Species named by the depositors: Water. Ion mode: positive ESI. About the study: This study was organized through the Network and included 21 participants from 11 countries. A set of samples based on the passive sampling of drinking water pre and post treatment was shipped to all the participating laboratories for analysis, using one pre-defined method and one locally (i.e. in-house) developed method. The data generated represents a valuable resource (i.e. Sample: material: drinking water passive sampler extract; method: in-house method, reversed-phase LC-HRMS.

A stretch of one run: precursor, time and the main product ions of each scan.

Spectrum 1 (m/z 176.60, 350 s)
m/z	Intensity
65.040	227
71.928	506
71.933	253
72.937	1000
75.026	395
75.028	436
77.037	328
77.040	288
80.049	253
80.050	253
81.071	189
89.937	234
89.940	287
89.944	182
90.903	264
91.053	418
91.056	355
96.961	204
96.963	231
98.960	177
119.048	367
149.024	831

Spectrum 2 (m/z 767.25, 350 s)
m/z	Intensity
283.051	201
285.048	400
287.047	248
336.053	524
338.050	1000
340.050	761
342.048	365
389.062	202
391.054	474
393.045	437
395.042	314
442.052	177
444.056	384
446.052	472
448.050	366
497.060	279
499.059	308
501.056	246

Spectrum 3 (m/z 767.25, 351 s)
m/z	Intensity
283.044	199
285.045	271
287.047	250
336.056	559
338.053	1000
340.047	779
342.035	269
389.051	188
391.054	372
393.048	351
395.053	217
442.052	207
444.050	382
444.065	333
446.049	446
448.057	261
497.051	235
499.059	269

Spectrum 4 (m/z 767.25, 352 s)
m/z	Intensity
283.054	228
285.048	356
336.056	497
338.048	1000
340.055	736
342.048	331
389.046	204
391.052	389
393.046	449
393.068	262
395.036	205
395.053	217
444.047	474
446.044	433
446.062	431
448.048	334
497.061	243
499.060	297
501.060	259

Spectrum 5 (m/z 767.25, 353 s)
m/z	Intensity
285.043	301
287.042	313
336.048	479
338.050	1000
340.045	667
342.043	277
389.056	225
391.054	492
393.040	344
393.054	354
395.047	311
444.053	670
446.043	606
448.042	465
448.056	393
497.045	314
497.064	377
499.053	370
499.066	404
501.046	342

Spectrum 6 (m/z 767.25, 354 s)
m/z	Intensity
283.049	213
285.050	361
287.042	282
336.051	523
338.048	1000
340.045	776
342.048	306
389.046	183
391.054	398
393.054	366
395.045	231
444.053	441
446.053	495
448.057	298
450.051	199
497.058	250
499.057	270
501.059	201

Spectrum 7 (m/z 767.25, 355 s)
m/z	Intensity
283.051	245
285.041	301
328.264	217
336.051	521
338.050	1000
340.050	792
342.040	309
389.056	260
391.057	524
393.051	564
395.044	329
395.058	329
442.060	289
444.061	634
446.055	637
448.053	505
497.066	337
499.050	396
501.056	378

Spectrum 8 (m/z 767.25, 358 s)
m/z	Intensity
283.053	249
285.043	353
287.044	234
336.053	522
338.050	1000
338.070	199
340.047	863
342.045	336
389.053	250
391.056	449
393.050	396
395.047	229
442.057	191
444.055	421
446.055	634
448.050	356
497.051	245
499.043	352
499.065	267
501.049	286

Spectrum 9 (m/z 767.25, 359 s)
m/z	Intensity
285.048	421
287.047	222
336.051	594
338.053	1000
340.053	653
342.048	360
389.057	329
391.051	539
393.051	471
395.047	262
442.061	271
444.059	481
446.050	574
448.060	330
497.064	354
499.063	432
501.059	278

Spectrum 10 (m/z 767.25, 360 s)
m/z	Intensity
285.050	320
287.042	238
336.051	462
336.061	471
338.047	1000
340.047	687
342.045	288
389.059	261
391.029	236
391.051	568
393.054	562
395.056	288
442.052	243
444.062	506
446.052	531
448.047	445
497.057	311
499.053	457
501.043	182
501.059	190

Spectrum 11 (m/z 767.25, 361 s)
m/z	Intensity
283.051	200
285.050	298
287.042	217
336.053	448
338.050	1000
338.071	201
340.045	726
342.048	278
389.056	184
391.054	358
393.051	380
395.047	229
442.057	193
444.056	414
446.049	506
448.042	326
497.057	224
499.037	223
499.059	367
501.050	223

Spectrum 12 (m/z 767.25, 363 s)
m/z	Intensity
283.056	229
285.048	291
287.049	228
336.051	508
338.048	1000
340.047	685
342.043	333
389.054	219
391.051	423
393.054	396
395.045	230
442.067	190
444.056	471
446.056	507
448.039	301
448.060	324
497.061	292
499.050	345
501.056	255

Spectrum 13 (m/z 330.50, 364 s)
m/z	Intensity
75.024	773
75.027	1000
76.025	70
77.022	53
87.043	53
117.069	141
117.074	194
117.078	88
119.086	70
129.071	70
147.115	70
152.104	53
167.066	53
203.106	53
203.116	53
205.089	53
286.211	211
286.218	158
286.225	106
287.229	70
328.267	70
328.272	70

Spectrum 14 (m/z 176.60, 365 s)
m/z	Intensity
65.036	185
67.053	185
71.928	320
71.931	444
72.934	542
72.936	745
75.028	388
77.038	326
77.041	175
80.048	199
80.050	212
80.973	398
89.938	231
89.942	202
90.904	240
91.052	337
91.055	359
91.059	170
98.984	1000
119.044	214
119.048	347
149.022	783

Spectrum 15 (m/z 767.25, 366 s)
m/z	Intensity
283.048	192
285.050	300
287.042	221
336.056	511
338.052	1000
340.049	707
342.042	308
389.062	199
391.051	513
393.050	464
395.041	222
442.060	195
444.061	579
446.052	640
448.044	400
497.063	310
499.056	430
501.052	270

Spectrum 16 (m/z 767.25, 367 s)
m/z	Intensity
283.053	203
285.050	378
287.042	247
336.056	616
338.055	1000
340.047	786
342.047	424
389.053	248
391.053	524
393.050	450
395.050	271
444.067	486
446.058	540
448.050	350
497.060	251
499.049	329
499.068	309
501.052	283

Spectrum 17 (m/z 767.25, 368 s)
m/z	Intensity
283.048	331
285.043	441
287.047	312
336.053	671
338.050	979
340.049	1000
342.040	410
389.059	243
391.056	389
393.050	461
395.055	260
442.057	191
444.052	511
446.049	409
448.047	225
499.052	316
501.055	208

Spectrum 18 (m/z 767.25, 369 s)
m/z	Intensity
283.048	216
285.045	274
287.044	225
336.056	578
338.052	1000
340.047	676
342.042	284
389.054	225
391.051	510
393.042	352
393.053	321
395.041	225
442.051	212
444.056	363
446.052	493
448.053	262
497.060	193
499.059	317
501.059	206

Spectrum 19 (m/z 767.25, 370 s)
m/z	Intensity
283.046	240
285.047	502
287.042	192
336.056	435
338.050	1000
340.049	702
342.042	416
389.053	203
391.053	466
393.050	350
395.052	249
444.061	386
446.058	475
448.053	264
497.060	205
497.072	240
499.062	347
501.043	216
501.055	230

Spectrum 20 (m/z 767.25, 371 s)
m/z	Intensity
283.046	221
285.045	269
287.042	181
336.053	501
338.052	1000
340.047	760
342.045	319
389.053	205
391.054	442
393.050	443
395.038	214
442.060	237
444.049	500
446.046	576
448.047	271
497.057	279
499.059	313
501.052	245

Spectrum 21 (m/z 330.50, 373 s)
m/z	Intensity
75.021	251
75.025	1000
75.027	821
76.028	61
77.023	61
88.062	61
98.984	61
117.069	169
117.074	217
117.081	77
147.081	61
242.232	61
242.234	61
286.211	153
286.216	168
286.225	244
286.235	92
287.231	76
328.259	61
328.264	61
328.272	122
328.285	76

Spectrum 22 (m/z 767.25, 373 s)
m/z	Intensity
283.049	238
285.048	293
287.037	198
336.048	469
338.047	1000
340.045	851
342.045	339
389.059	308
391.057	482
393.051	415
395.050	244
442.060	242
444.062	562
446.055	548
448.048	353
497.060	287
499.044	297
499.059	339
501.046	255

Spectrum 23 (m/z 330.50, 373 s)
m/z	Intensity
71.035	91
75.024	1000
76.026	73
77.023	55
117.071	300
117.074	280
117.077	205
117.086	94
118.069	73
149.019	55
149.022	55
177.040	91
177.043	91
179.084	73
209.130	73
242.232	73
286.206	73
286.214	184
286.221	202
286.223	202
286.228	165
328.259	91

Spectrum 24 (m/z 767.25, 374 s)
m/z	Intensity
283.049	195
285.050	317
336.051	633
338.055	1000
340.047	934
342.045	320
389.057	208
391.054	689
393.051	553
395.039	280
442.058	245
444.062	496
446.050	513
448.045	403
497.064	317
499.056	422
501.031	257
501.053	282

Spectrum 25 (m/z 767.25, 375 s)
m/z	Intensity
283.058	241
285.043	379
287.047	242
336.056	516
338.055	1000
340.047	840
342.043	338
389.059	179
391.054	407
393.045	381
395.042	203
442.052	180
444.056	466
446.047	476
448.054	258
450.053	190
497.057	286
499.056	311
501.062	205

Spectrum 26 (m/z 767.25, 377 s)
m/z	Intensity
283.051	298
285.045	417
287.047	255
336.058	570
338.055	1000
340.045	957
340.065	253
342.045	384
389.059	205
391.054	452
393.051	443
395.044	227
442.057	210
444.056	459
446.055	544
448.044	290
448.056	323
497.060	219
499.062	324
501.056	259

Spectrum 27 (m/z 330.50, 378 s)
m/z	Intensity
74.041	55
75.024	1000
75.027	910
76.023	79
76.028	65
98.984	52
117.068	199
117.072	200
117.078	94
118.077	65
135.081	52
175.110	65
197.084	52
242.230	52
286.206	79
286.213	157
286.216	157
286.221	224
286.228	184
286.240	65
287.226	65
328.272	79

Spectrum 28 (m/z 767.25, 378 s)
m/z	Intensity
283.051	231
285.043	321
287.044	196
336.051	548
338.052	1000
340.045	801
342.040	283
389.054	225
391.054	438
393.051	416
395.047	232
442.063	174
444.059	409
446.052	526
448.053	311
497.057	238
499.059	322
501.050	245
501.062	273

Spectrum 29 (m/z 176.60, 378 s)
m/z	Intensity
71.929	515
71.932	251
72.934	604
72.938	1000
75.027	388
77.038	288
77.043	208
79.055	202
80.052	282
81.069	177
89.940	206
89.942	180
91.053	397
91.056	358
96.961	233
96.963	179
117.934	266
117.937	229
119.046	234
119.051	377
149.020	697
149.024	881

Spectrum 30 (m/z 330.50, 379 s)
m/z	Intensity
75.024	1000
76.026	58
77.019	57
95.085	43
117.071	158
145.106	43
149.024	100
161.095	71
185.121	43
242.221	57
286.201	57
286.218	244
287.226	114
288.228	43
311.213	43
328.269	100

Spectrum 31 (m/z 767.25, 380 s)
m/z	Intensity
283.048	203
285.045	316
287.047	188
336.048	439
338.052	1000
340.044	671
342.040	274
389.056	174
391.051	400
393.053	385
395.047	196
442.057	175
444.052	406
446.052	478
448.047	274
497.069	239
499.059	295
501.049	229

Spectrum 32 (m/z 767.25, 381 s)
m/z	Intensity
283.053	219
285.045	312
287.039	220
336.058	539
338.052	1000
340.047	691
342.045	340
389.062	222
391.056	410
393.050	433
395.052	205
442.060	213
444.055	559
446.055	597
448.053	315
497.060	291
499.056	432
501.046	372
501.065	303
503.062	225

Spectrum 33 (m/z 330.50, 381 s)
m/z	Intensity
74.042	89
75.026	1000
76.026	69
76.027	69
117.072	244
118.072	52
119.083	52
119.086	52
156.095	52
161.095	69
191.109	52
229.124	52
242.221	52
242.228	52
242.230	52
286.206	104
286.218	259
286.223	276
286.232	138
287.219	104
287.226	104
328.269	69

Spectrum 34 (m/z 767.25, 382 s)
m/z	Intensity
283.053	279
285.048	283
287.047	327
336.056	565
338.055	1000
340.044	924
342.042	313
389.054	267
391.054	405
393.051	447
393.065	289
395.058	256
444.058	510
446.043	491
448.047	269
497.070	226
499.056	331
501.043	256

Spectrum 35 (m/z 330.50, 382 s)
m/z	Intensity
75.025	1000
75.032	156
76.025	126
76.027	89
77.026	54
81.068	54
107.086	54
117.071	274
117.075	218
117.080	73
175.110	89
177.047	72
242.221	72
286.211	181
286.216	382
286.221	344
286.233	126
286.240	73
287.226	108
328.265	89
328.270	144
328.280	126

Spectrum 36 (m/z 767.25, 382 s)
m/z	Intensity
283.051	239
285.050	335
287.042	257
336.059	561
338.048	1000
340.048	779
342.038	336
389.060	268
391.046	512
393.051	505
395.050	271
442.055	189
444.050	501
444.065	500
446.047	677
448.054	399
497.048	255
497.061	335
499.053	352
501.060	299

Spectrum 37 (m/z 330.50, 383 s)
m/z	Intensity
74.041	42
75.026	1000
76.025	53
77.020	40
117.069	190
117.075	175
131.083	40
131.085	40
143.080	40
143.083	40
145.096	40
197.132	53
242.223	80
242.230	66
254.867	106
286.216	226
286.223	212
286.228	159
287.214	66
287.219	119
328.259	66
328.264	106

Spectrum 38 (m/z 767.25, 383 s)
m/z	Intensity
283.049	214
285.046	325
287.045	243
336.056	633
338.050	1000
340.047	790
342.043	378
389.054	243
391.054	485
393.048	402
395.047	273
442.058	214
444.053	469
446.044	516
448.054	456
497.045	226
497.064	238
499.053	378
501.044	231

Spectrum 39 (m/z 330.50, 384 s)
m/z	Intensity
75.026	1000
76.026	60
76.029	60
77.021	60
117.069	224
117.072	261
117.077	175
117.081	63
133.100	73
149.024	73
189.129	73
242.226	60
242.228	60
242.230	60
286.199	73
286.211	229
286.223	218
286.228	122
286.233	96
287.224	85
328.259	73
328.272	85

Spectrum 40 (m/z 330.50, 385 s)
m/z	Intensity
75.026	1000
75.032	164
76.023	105
76.027	75
76.031	90
95.084	60
117.071	339
117.075	372
159.116	60
169.098	60
185.129	60
201.127	75
242.230	60
286.204	60
286.214	302
286.218	379
286.225	332
287.217	105
287.224	120
328.254	90
328.264	105
328.269	90

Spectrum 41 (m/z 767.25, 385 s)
m/z	Intensity
283.049	218
285.050	360
287.040	279
336.053	582
338.053	1000
340.050	740
342.045	408
391.048	533
393.059	463
395.045	281
442.058	241
444.056	456
446.050	454
448.054	375
497.061	431
499.053	310
501.053	271

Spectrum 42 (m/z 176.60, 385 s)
m/z	Intensity
71.928	609
72.938	995
75.024	419
75.027	466
77.038	374
77.040	286
79.056	216
80.049	212
80.050	212
89.937	370
89.940	506
89.944	219
90.901	281
91.053	572
91.059	332
92.903	212
93.068	229
119.048	406
119.051	389
119.054	288
149.022	1000
149.025	937

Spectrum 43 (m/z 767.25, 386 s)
m/z	Intensity
283.053	196
285.043	328
287.040	180
336.051	543
338.052	1000
340.047	789
342.040	362
389.053	290
391.048	440
391.059	460
393.048	446
395.050	218
444.061	501
446.052	498
448.038	322
448.050	286
497.057	272
499.056	370
501.049	276

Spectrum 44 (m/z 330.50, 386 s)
m/z	Intensity
75.024	1000
76.026	70
77.022	57
88.061	43
95.082	43
117.075	186
118.075	57
123.078	43
135.078	57
157.099	57
161.095	57
183.110	57
242.226	113
286.221	269
287.214	57
287.229	70
328.257	99

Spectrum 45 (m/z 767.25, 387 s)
m/z	Intensity
283.046	210
285.045	291
287.045	240
336.053	489
338.047	1000
340.045	897
342.050	331
389.054	225
391.057	509
393.045	487
395.056	308
442.058	246
444.053	481
446.055	606
448.054	533
450.053	213
497.057	301
499.047	274
501.053	240

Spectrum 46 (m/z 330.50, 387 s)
m/z	Intensity
75.024	1000
75.028	806
76.027	61
117.066	135
117.069	181
117.072	212
117.075	257
118.071	44
118.075	44
129.069	44
242.226	59
242.234	89
286.204	74
286.209	179
286.218	419
286.223	312
286.235	149
287.224	73
328.259	73
328.264	118
328.274	103
328.282	59

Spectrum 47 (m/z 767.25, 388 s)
m/z	Intensity
283.046	282
285.045	491
287.037	323
336.051	630
338.050	1000
338.073	190
340.047	948
342.045	517
389.048	337
391.057	637
393.048	471
395.053	256
444.050	414
446.052	519
448.045	423
497.054	253
499.053	273
501.050	228

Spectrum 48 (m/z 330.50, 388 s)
m/z	Intensity
75.026	1000
76.024	54
76.026	66
77.020	53
87.044	40
98.984	40
101.063	40
117.072	203
117.077	163
117.081	81
163.074	53
226.875	66
242.221	66
242.230	93
286.213	106
286.218	186
286.225	212
287.219	66
287.226	80
328.256	53
328.272	80
328.277	80

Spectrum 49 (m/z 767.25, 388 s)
m/z	Intensity
283.048	281
285.043	430
287.040	246
336.048	691
338.052	1000
340.047	754
342.045	322
389.056	266
391.045	488
391.059	508
393.045	506
393.067	252
395.050	281
444.035	250
444.053	687
446.058	475
448.044	412
497.063	406
499.065	343
501.056	228

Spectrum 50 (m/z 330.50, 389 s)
m/z	Intensity
75.026	1000
76.026	69
97.102	34
99.044	34
105.090	34
117.075	151
149.020	57
153.091	34
161.091	57
242.232	57
286.223	171
287.221	57
288.226	34
328.254	46
328.277	80

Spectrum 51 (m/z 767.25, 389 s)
m/z	Intensity
283.053	259
285.048	389
287.042	220
336.056	583
338.055	1000
340.052	779
342.048	361
389.051	278
391.054	461
393.054	454
395.044	232
442.058	232
444.044	415
444.062	509
446.049	731
448.051	499
450.050	208
497.067	326
499.056	525
501.056	398

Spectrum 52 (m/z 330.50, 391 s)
m/z	Intensity
75.026	1000
76.026	64
77.022	64
77.029	32
93.068	32
117.063	43
117.075	172
121.102	32
123.081	32
133.105	32
143.083	42
242.234	53
286.211	215
286.216	216
286.220	248
286.225	228
287.212	42
287.219	64
328.254	53
328.259	84
328.267	74
328.277	53

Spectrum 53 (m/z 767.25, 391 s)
m/z	Intensity
283.051	272
285.045	404
287.044	231
336.053	562
338.050	1000
340.044	866
342.048	404
389.062	244
391.054	443
393.048	463
395.044	256
442.054	232
444.052	455
446.058	571
448.053	291
497.066	236
499.040	247
499.059	333
501.049	205

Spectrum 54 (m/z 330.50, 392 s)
m/z	Intensity
74.039	67
75.025	970
75.027	1000
76.025	93
77.019	66
77.024	66
117.071	243
117.075	189
117.078	149
118.077	53
145.066	53
177.038	53
184.866	53
187.074	53
286.206	80
286.211	200
286.218	187
286.230	213
287.217	106
328.259	66
328.272	66
328.275	66

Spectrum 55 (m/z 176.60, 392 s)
m/z	Intensity
65.035	180
65.038	218
71.928	380
71.931	365
72.937	853
74.933	218
75.023	253
75.026	425
75.029	179
77.038	463
89.937	272
91.052	344
91.055	418
96.959	193
96.962	182
98.961	243
117.933	195
119.048	349
119.051	388
142.159	216
142.164	194
149.022	1000

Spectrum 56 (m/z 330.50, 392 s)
m/z	Intensity
71.036	39
75.025	1000
76.027	90
77.021	39
77.023	39
77.024	39
77.025	39
98.981	39
117.065	53
117.071	276
117.074	211
117.077	107
118.074	39
177.040	51
242.224	64
286.207	144
286.218	261
286.221	261
286.226	221
287.214	78
328.267	90
328.270	90

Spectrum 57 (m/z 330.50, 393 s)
m/z	Intensity
71.037	74
75.026	1000
76.026	61
76.029	74
117.066	75
117.071	213
117.074	258
117.077	213
117.084	45
133.097	74
177.047	105
213.086	60
242.237	74
286.204	105
286.214	226
286.221	211
286.226	240
286.233	164
287.227	74
287.231	90
328.265	105
328.272	105

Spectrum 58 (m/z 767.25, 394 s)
m/z	Intensity
283.058	239
285.048	376
287.045	240
336.056	695
338.053	1000
340.048	986
342.048	399
389.063	237
391.060	457
393.048	573
393.060	470
395.048	305
444.062	559
446.059	484
448.051	331
497.052	273
499.057	374
501.047	266

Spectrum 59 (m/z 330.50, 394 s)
m/z	Intensity
75.026	1000
75.032	218
76.027	68
77.021	68
117.066	70
117.074	305
117.077	117
242.237	45
286.207	160
286.214	229
286.218	206
286.223	217
286.228	184
286.235	80
287.217	45
287.222	91
287.231	45
288.217	45
328.262	56
328.264	56
328.267	56
328.272	68

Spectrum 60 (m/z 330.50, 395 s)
m/z	Intensity
71.036	82
75.024	1000
75.027	957
75.032	151
76.022	42
76.026	68
77.024	54
117.067	95
117.072	177
117.077	136
121.100	41
159.116	41
242.230	68
286.208	125
286.213	220
286.218	179
286.223	273
286.228	178
287.226	68
328.264	68
328.272	95
328.282	68
